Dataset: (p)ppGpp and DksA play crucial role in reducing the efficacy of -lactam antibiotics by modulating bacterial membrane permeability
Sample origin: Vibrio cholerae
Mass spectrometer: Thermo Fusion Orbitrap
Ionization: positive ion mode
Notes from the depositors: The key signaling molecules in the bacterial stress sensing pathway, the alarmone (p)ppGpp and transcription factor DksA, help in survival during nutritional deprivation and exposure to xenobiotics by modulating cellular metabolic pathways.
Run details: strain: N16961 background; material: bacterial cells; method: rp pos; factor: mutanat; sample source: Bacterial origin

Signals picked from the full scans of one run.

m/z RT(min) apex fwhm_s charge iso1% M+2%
730.4992 11.54 1.0e4 23 - - -
721.8325 11.54 8.2e3 11 - - -
136.9542 11.54 7.4e3 32 - - -
202.0330 11.54 7.3e3 12 - - -
732.5553 11.57 1.4e4 30 1 64 -
447.3470 11.57 1.2e4 18 - - -
471.8386 11.57 1.2e4 7 - - -
615.4959 11.60 1.5e4 30 - - -
702.5071 11.60 1.4e4 18 1 61 -
734.5320 11.60 6.1e3 14 - - -
729.9970 11.63 1.4e4 14 - - -
102.0995 11.63 1.1e4 82 - - -
716.7020 11.63 1.0e4 18 - - -
665.5335 11.63 8.0e3 25 - - -
130.9646 11.63 7.2e3 14 - - -
710.4718 11.66 1.5e4 23 - - -
716.2840 11.66 1.5e4 18 - - -
257.1900 11.66 1.0e4 11 - - -
716.3425 11.66 9.6e3 15 - - -
525.4788 11.66 8.8e3 22 - - -
81.0171 11.66 6.6e3 57 - - -
399.3469 11.69 1.5e4 21 - - -
382.3315 11.69 1.4e4 9 - - -
747.4791 11.69 1.3e4 20 - - -
736.9772 11.69 1.2e4 12 - - -
716.7658 11.69 1.2e4 18 - - -
700.5576 11.69 1.1e4 7 - - -
785.4997 11.69 9.5e3 21 - - -
789.6110 11.69 8.4e3 11 - - -
475.2367 11.72 1.6e4 9 - - -
656.4256 11.72 1.2e4 11 - - -
721.9810 11.72 9.4e3 18 - - -
478.3545 11.72 8.9e3 9 - - -
695.4623 11.72 8.8e3 21 - - -
421.3289 11.72 7.8e3 13 - - -
616.4994 11.72 7.3e3 23 - - -
429.2401 11.75 1.7e4 11 - - -
663.4539 11.75 1.7e4 23 1 47 -
464.3733 11.75 1.5e4 7 - - -
336.6993 11.75 1.4e4 14 - - -
